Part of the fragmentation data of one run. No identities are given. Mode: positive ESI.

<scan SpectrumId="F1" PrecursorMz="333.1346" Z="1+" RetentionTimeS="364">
<m_z>333.131 273.112 213.091 227.107 201.091 287.128 229.123 185.096 229.087 245.117</m_z>
<ab>100.0 47.2 37.5 34.1 31.1 29.9 29.7 28.1 26.7 26.7</ab>
</scan>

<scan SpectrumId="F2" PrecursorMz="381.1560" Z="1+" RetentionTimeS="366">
<m_z>381.151 379.259 303.122 243.102 215.107 363.142 289.107 217.087 231.102 257.117</m_z>
<ab>100.0 77.1 58.5 53.0 53.0 52.2 51.2 49.3 49.3 48.6</ab>
</scan>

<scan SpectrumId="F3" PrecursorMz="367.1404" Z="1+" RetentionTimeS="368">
<m_z>367.136 231.102 201.091 289.107 203.107 336.144 229.086 215.107 245.118 261.113</m_z>
<ab>100.0 81.5 67.4 65.2 62.6 62.1 59.8 59.8 59.5 56.0</ab>
</scan>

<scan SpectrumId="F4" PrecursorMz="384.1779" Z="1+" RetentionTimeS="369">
<m_z>351.144 281.117 319.118 253.122 291.122 189.091 337.127 213.091 239.107 247.098</m_z>
<ab>100.0 82.7 80.9 75.2 74.9 69.4 68.9 63.7 61.6 61.5</ab>
</scan>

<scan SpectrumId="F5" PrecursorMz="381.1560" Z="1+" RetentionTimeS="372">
<m_z>381.151 303.122 365.160 201.091 243.102 363.142 245.117 289.107 348.144 261.112</m_z>
<ab>100.0 66.8 55.7 54.9 53.8 52.6 51.5 49.1 48.1 46.4</ab>
</scan>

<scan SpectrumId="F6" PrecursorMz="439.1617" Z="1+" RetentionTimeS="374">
<m_z>439.155 405.155 345.132 423.166 421.150 437.142 377.158 317.138 406.151 285.112</m_z>
<ab>100.0 59.1 53.7 53.5 53.4 50.7 50.6 49.2 47.5 44.8</ab>
</scan>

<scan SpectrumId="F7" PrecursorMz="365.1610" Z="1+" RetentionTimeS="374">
<m_z>365.157 320.186 287.128 215.107 227.107 363.141 245.118 305.136 231.102 334.128</m_z>
<ab>100.0 62.9 53.4 50.1 48.1 47.1 45.7 44.4 42.9 39.9</ab>
</scan>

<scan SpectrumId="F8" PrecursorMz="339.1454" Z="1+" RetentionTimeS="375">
<m_z>219.102 339.142 321.132 261.112 320.222 201.091 279.122 247.097 217.122 205.086</m_z>
<ab>100.0 92.9 89.3 88.9 85.8 84.6 83.7 83.2 77.2 76.7</ab>
</scan>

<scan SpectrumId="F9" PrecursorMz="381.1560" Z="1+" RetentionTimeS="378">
<m_z>381.152 363.144 303.123 305.137 203.107 245.117 261.112 287.127 189.091 365.159</m_z>
<ab>100.0 71.6 69.6 44.6 44.2 43.8 43.7 43.7 43.1 42.7</ab>
</scan>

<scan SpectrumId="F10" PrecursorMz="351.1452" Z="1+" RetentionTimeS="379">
<m_z>351.141 291.122 231.102 273.112 245.117 215.107 259.096 349.126 333.131 213.091</m_z>
<ab>100.0 41.4 36.8 35.6 32.1 31.6 30.1 29.8 28.2 27.1</ab>
</scan>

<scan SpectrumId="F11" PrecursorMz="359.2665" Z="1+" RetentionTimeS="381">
<m_z>359.265 210.160 299.127 341.255 285.112 239.106 211.112 227.107 301.142 301.107</m_z>
<ab>100.0 10.4 9.7 8.6 7.2 6.9 6.7 6.6 6.4 6.2</ab>
</scan>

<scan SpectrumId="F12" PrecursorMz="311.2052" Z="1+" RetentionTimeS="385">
<m_z>311.204 109.102 237.167 251.106 253.122 95.086 233.081 251.091 279.123 267.138</m_z>
<ab>100.0 11.3 8.9 8.8 7.0 6.4 6.3 6.2 6.1 6.1</ab>
</scan>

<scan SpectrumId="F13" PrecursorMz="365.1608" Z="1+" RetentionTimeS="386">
<m_z>365.157 287.128 347.148 363.141 305.137 245.118 231.102 201.091 273.112 243.102</m_z>
<ab>100.0 52.5 47.3 46.3 41.9 41.1 38.4 38.4 38.4 37.3</ab>
</scan>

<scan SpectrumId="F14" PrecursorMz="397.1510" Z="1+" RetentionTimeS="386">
<m_z>397.146 177.091 215.107 381.155 319.117 259.097 217.086 379.175 363.143 365.121</m_z>
<ab>100.0 82.6 75.5 69.4 66.7 60.7 59.9 59.8 59.2 58.2</ab>
</scan>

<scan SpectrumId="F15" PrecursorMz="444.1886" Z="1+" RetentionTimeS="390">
<m_z>409.149 395.133 349.127 269.118 231.102 255.102 317.102 201.091 245.118 273.112</m_z>
<ab>100.0 81.0 78.4 73.5 70.5 66.6 65.7 64.8 59.8 59.7</ab>
</scan>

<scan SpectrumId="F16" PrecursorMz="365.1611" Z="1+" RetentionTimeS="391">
<m_z>365.157 245.118 287.128 347.149 227.107 363.142 215.107 201.091 333.131 273.112</m_z>
<ab>100.0 49.1 48.6 46.8 42.9 42.0 40.9 39.7 38.9 38.9</ab>
</scan>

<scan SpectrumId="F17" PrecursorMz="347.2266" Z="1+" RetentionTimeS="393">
<m_z>347.225 287.127 227.107 241.123 229.122 215.107 199.112 269.117 119.086 243.102</m_z>
<ab>100.0 12.6 11.6 10.5 9.8 9.8 9.7 9.5 9.3 9.1</ab>
</scan>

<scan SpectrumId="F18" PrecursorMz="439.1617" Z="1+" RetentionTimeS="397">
<m_z>439.157 405.155 437.180 345.132 273.113 423.165 391.139 406.151 285.113 421.150</m_z>
<ab>100.0 42.8 40.7 38.7 35.5 35.1 33.6 33.0 32.9 32.4</ab>
</scan>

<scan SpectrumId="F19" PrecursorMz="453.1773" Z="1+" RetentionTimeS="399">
<m_z>453.173 451.159 419.171 403.138 435.165 313.143 359.149 273.112 299.127 375.143</m_z>
<ab>100.0 62.1 47.8 45.9 42.0 40.5 36.0 36.0 35.4 35.3</ab>
</scan>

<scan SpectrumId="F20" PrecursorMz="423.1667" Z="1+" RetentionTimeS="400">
<m_z>423.163 421.147 345.132 389.160 285.112 373.128 407.170 391.139 269.117 257.117</m_z>
<ab>100.0 33.8 32.0 27.8 27.4 25.9 25.5 25.2 25.0 24.8</ab>
</scan>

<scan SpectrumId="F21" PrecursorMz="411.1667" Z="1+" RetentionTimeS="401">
<m_z>411.162 377.159 258.185 333.133 361.128 379.138 317.138 393.154 273.113 363.143</m_z>
<ab>100.0 81.2 74.0 69.2 67.8 65.3 64.5 63.8 60.2 58.5</ab>
</scan>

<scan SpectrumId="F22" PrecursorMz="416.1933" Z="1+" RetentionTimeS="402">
<m_z>102.055 367.138 381.155 357.132 269.117 398.119 380.163 349.128 297.113 355.156</m_z>
<ab>100.0 65.0 64.2 55.5 54.5 54.5 53.7 52.9 50.9 49.5</ab>
</scan>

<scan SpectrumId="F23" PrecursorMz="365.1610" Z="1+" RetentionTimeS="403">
<m_z>365.158 245.117 305.137 287.128 333.132 347.149 215.107 231.102 259.133 273.112</m_z>
<ab>100.0 38.1 37.8 37.4 34.7 33.9 33.4 32.1 31.3 31.0</ab>
</scan>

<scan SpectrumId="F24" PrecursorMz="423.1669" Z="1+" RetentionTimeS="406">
<m_z>423.163 421.147 405.154 345.133 285.112 389.159 331.116 303.122 421.184 363.143</m_z>
<ab>100.0 45.1 40.6 38.9 33.0 32.8 27.0 24.6 23.9 23.7</ab>
</scan>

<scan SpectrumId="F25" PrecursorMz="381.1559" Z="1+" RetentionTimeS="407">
<m_z>381.151 303.122 349.126 201.091 215.107 331.118 243.102 289.107 321.133 261.112</m_z>
<ab>100.0 60.7 55.7 55.6 54.2 53.6 52.4 51.3 47.3 46.5</ab>
</scan>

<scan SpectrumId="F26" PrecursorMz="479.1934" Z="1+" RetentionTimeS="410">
<m_z>479.189 477.173 477.297 269.118 369.133 447.166 429.155 431.171 461.180 175.075</m_z>
<ab>100.0 35.4 21.4 19.9 18.2 17.9 17.5 16.8 16.2 16.1</ab>
</scan>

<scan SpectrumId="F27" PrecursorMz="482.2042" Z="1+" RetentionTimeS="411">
<m_z>387.143 433.148 373.128 371.148 357.134 327.124 255.101 417.155 389.121 447.165</m_z>
<ab>100.0 88.3 83.4 81.7 77.9 77.8 76.0 75.4 74.3 72.2</ab>
</scan>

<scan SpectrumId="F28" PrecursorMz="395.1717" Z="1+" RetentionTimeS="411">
<m_z>395.167 317.138 345.133 363.144 257.117 376.249 361.164 231.102 229.123 377.159</m_z>
<ab>100.0 73.6 64.2 61.4 59.0 56.4 54.5 53.5 53.2 51.4</ab>
</scan>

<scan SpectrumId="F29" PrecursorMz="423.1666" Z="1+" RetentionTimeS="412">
<m_z>423.163 421.147 329.138 345.133 285.112 405.154 389.158 257.118 421.184 287.127</m_z>
<ab>100.0 34.4 26.9 26.9 26.2 24.9 23.5 22.1 21.5 21.2</ab>
</scan>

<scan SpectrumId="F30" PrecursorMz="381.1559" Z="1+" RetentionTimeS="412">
<m_z>381.151 363.142 303.122 261.113 201.091 245.117 243.102 349.127 215.107 271.097</m_z>
<ab>100.0 61.7 58.6 55.8 54.6 54.1 52.1 51.2 51.0 47.7</ab>
</scan>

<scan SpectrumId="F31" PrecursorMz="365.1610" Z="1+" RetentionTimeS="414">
<m_z>365.157 287.128 305.137 363.141 245.118 333.132 259.133 227.107 231.102 229.122</m_z>
<ab>100.0 53.2 52.9 49.4 44.0 42.3 41.2 41.2 39.6 38.4</ab>
</scan>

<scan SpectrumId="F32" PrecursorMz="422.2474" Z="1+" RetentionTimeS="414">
<m_z>422.246 308.177 386.269 389.159 257.117 285.112 269.117 345.133 301.143 301.106</m_z>
<ab>100.0 4.1 3.0 2.6 2.4 2.4 2.3 2.1 2.1 1.9</ab>
</scan>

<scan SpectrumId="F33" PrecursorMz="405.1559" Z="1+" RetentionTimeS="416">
<m_z>405.153 403.174 248.165 345.132 285.112 403.138 239.107 269.117 373.128 299.128</m_z>
<ab>100.0 33.2 28.1 24.5 23.5 22.8 22.7 22.4 21.2 20.1</ab>
</scan>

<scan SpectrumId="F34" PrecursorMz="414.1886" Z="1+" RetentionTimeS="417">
<m_z>367.137 307.117 357.132 251.106 261.112 355.155 297.113 243.101 381.153 339.126</m_z>
<ab>100.0 99.5 93.0 87.2 86.2 85.3 85.2 82.4 81.6 80.4</ab>
</scan>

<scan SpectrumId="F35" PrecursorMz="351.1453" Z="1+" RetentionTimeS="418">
<m_z>351.141 291.122 273.112 215.107 259.097 319.117 203.107 245.117 231.102 349.163</m_z>
<ab>100.0 55.9 54.7 52.1 51.9 49.9 49.7 49.4 49.0 47.4</ab>
</scan>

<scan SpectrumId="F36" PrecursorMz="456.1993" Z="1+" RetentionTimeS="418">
<m_z>409.150 423.164 441.274 391.139 349.127 363.143 243.102 303.123 189.091 231.102</m_z>
<ab>100.0 84.8 82.3 76.2 67.3 63.5 56.8 56.6 56.1 52.8</ab>
</scan>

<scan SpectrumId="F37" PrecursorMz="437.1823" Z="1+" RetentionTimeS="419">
<m_z>437.179 435.163 359.148 299.128 345.133 327.123 405.155 387.144 421.185 243.102</m_z>
<ab>100.0 51.7 42.2 32.8 32.0 31.3 29.7 29.1 27.3 27.2</ab>
</scan>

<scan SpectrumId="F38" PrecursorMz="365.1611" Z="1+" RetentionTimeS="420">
<m_z>365.157 305.137 287.128 245.118 363.141 215.107 347.148 333.132 273.112 203.107</m_z>
<ab>100.0 49.0 47.7 42.4 38.4 38.3 36.2 35.3 34.0 32.6</ab>
</scan>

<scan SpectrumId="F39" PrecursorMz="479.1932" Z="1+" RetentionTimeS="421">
<m_z>479.189 461.180 477.173 447.166 431.170 445.186 311.128 383.149 109.065 271.096</m_z>
<ab>100.0 23.7 20.5 18.5 17.9 17.8 17.8 16.6 16.0 15.9</ab>
</scan>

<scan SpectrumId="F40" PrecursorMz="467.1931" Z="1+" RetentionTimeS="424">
<m_z>467.189 449.180 417.154 419.133 329.137 391.136 389.160 109.065 297.113 357.133</m_z>
<ab>100.0 40.3 38.7 35.9 35.4 33.8 33.4 32.6 32.3 31.5</ab>
</scan>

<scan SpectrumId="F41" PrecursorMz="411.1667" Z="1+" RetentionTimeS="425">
<m_z>411.163 377.159 317.138 361.128 333.132 273.112 393.153 257.118 395.170 363.144</m_z>
<ab>100.0 76.5 75.7 72.4 70.2 70.1 62.1 61.9 58.0 57.7</ab>
</scan>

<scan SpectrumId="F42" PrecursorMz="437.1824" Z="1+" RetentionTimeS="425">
<m_z>437.179 435.163 271.134 257.117 435.200 299.128 419.170 359.148 255.102 241.122</m_z>
<ab>100.0 40.5 21.9 21.5 21.3 20.9 20.5 20.3 20.1 19.8</ab>
</scan>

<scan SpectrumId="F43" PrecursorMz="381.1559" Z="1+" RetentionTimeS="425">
<m_z>381.152 303.122 365.160 215.107 289.107 243.102 349.127 261.112 321.130 273.112</m_z>
<ab>100.0 47.2 42.7 42.4 41.6 41.0 37.4 35.8 35.5 35.3</ab>
</scan>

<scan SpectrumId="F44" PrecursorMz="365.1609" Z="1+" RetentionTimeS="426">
<m_z>365.157 287.128 305.137 363.141 347.149 333.131 227.107 245.117 273.112 259.133</m_z>
<ab>100.0 43.2 40.6 39.9 36.0 34.3 33.3 32.2 30.7 30.2</ab>
</scan>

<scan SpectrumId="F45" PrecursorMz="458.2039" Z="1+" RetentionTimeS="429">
<m_z>423.165 409.149 391.139 331.117 303.123 243.102 273.112 259.096 271.097 245.118</m_z>
<ab>100.0 96.8 84.1 82.6 73.5 69.6 69.4 66.4 65.3 63.9</ab>
</scan>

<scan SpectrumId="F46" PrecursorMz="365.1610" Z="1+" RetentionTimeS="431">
<m_z>365.157 287.128 305.136 333.132 245.117 231.102 363.142 227.107 259.133 347.149</m_z>
<ab>100.0 53.6 48.9 45.0 44.1 42.2 40.7 40.6 39.9 39.3</ab>
</scan>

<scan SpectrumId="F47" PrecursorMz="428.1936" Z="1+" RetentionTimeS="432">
<m_z>366.170 379.137 333.133 231.102 351.142 247.097 303.122 217.086 393.156 289.107</m_z>
<ab>100.0 64.6 59.7 57.7 54.5 52.8 51.3 51.0 49.7 48.1</ab>
</scan>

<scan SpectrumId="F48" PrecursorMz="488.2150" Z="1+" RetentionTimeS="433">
<m_z>153.055 167.070 215.107 427.175 453.177 109.065 269.117 219.102 175.076 217.086</m_z>
<ab>100.0 85.0 81.6 81.0 79.5 78.1 78.0 77.9 74.2 74.2</ab>
</scan>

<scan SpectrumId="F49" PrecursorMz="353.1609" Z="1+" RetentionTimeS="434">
<m_z>353.157 293.138 275.128 215.107 233.118 243.102 321.132 261.112 173.096 303.122</m_z>
<ab>100.0 23.7 23.1 20.8 20.7 20.5 20.4 19.9 19.0 17.7</ab>
</scan>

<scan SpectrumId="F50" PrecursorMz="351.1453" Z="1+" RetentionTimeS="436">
<m_z>351.140 291.123 319.116 349.162 215.107 231.102 259.097 245.117 273.112 173.096</m_z>
<ab>100.0 58.1 47.3 46.1 45.1 43.6 43.5 43.3 43.3 43.1</ab>
</scan>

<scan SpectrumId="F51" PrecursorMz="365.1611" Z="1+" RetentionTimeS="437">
<m_z>365.157 245.118 305.137 287.128 333.133 347.149 363.142 178.100 231.102 273.112</m_z>
<ab>100.0 53.7 49.3 47.4 45.9 42.8 42.3 41.2 38.8 38.4</ab>
</scan>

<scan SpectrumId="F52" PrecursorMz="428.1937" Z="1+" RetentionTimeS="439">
<m_z>379.138 317.138 215.107 247.097 173.097 319.117 229.123 245.118 333.132 351.144</m_z>
<ab>100.0 72.0 67.8 65.9 65.3 64.9 64.8 62.1 62.0 61.2</ab>
</scan>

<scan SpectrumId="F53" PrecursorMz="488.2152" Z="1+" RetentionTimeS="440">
<m_z>167.070 109.065 83.050 323.128 285.112 315.123 267.102 123.081 259.097 153.055</m_z>
<ab>100.0 83.9 79.8 78.4 77.9 77.8 76.3 68.5 68.0 67.8</ab>
</scan>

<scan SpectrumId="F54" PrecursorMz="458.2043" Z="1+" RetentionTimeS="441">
<m_z>409.150 423.164 349.126 391.139 289.107 159.080 273.112 167.070 295.131 363.142</m_z>
<ab>100.0 88.6 85.4 82.2 78.0 75.3 71.1 70.9 70.4 67.1</ab>
</scan>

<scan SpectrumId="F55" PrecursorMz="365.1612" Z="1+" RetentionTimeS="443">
<m_z>365.157 333.169 333.133 305.137 287.128 245.118 363.179 273.112 199.112 363.142</m_z>
<ab>100.0 48.9 42.2 41.9 40.5 39.9 38.1 37.5 32.4 32.2</ab>
</scan>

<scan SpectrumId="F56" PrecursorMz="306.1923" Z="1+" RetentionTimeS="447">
<m_z>239.128 245.117 304.227 207.102 275.128 211.133 247.133 133.101 179.107 161.096</m_z>
<ab>100.0 75.1 69.9 68.4 64.8 54.9 54.8 52.4 51.4 50.1</ab>
</scan>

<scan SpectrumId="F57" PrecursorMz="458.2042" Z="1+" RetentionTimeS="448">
<m_z>439.260 409.149 349.127 289.107 215.107 243.102 423.165 331.117 391.139 303.122</m_z>
<ab>100.0 86.8 61.3 61.1 56.5 56.2 52.6 52.3 51.8 50.5</ab>
</scan>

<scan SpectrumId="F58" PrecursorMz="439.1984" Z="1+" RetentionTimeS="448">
<m_z>329.138 389.159 437.179 439.194 391.140 361.164 403.175 343.154 421.186 215.107</m_z>
<ab>100.0 94.2 92.8 92.5 91.1 84.1 80.1 76.1 74.4 73.5</ab>
</scan>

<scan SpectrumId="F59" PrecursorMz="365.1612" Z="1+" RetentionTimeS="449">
<m_z>365.157 333.133 305.137 287.128 363.179 273.112 227.107 363.141 259.133 229.123</m_z>
<ab>100.0 49.8 48.7 41.9 41.0 40.7 39.0 38.5 37.4 36.5</ab>
</scan>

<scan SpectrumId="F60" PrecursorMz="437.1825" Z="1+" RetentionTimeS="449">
<m_z>437.178 435.162 405.154 403.175 343.154 421.185 359.148 387.145 419.170 313.143</m_z>
<ab>100.0 39.0 26.3 24.7 24.6 24.1 23.1 23.0 22.7 21.0</ab>
</scan>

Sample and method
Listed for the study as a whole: Synechococcus, environmental samples
Acquired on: Q Exactive HF-X
Preparation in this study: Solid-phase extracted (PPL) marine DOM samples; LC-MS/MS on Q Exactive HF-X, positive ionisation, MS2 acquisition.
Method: positive mode, MS2, Q Exactive HF-X
Project: DOM Interlab-LCMS 2021 - lab 18
Tags: DOM, Interlab LCMS
Repository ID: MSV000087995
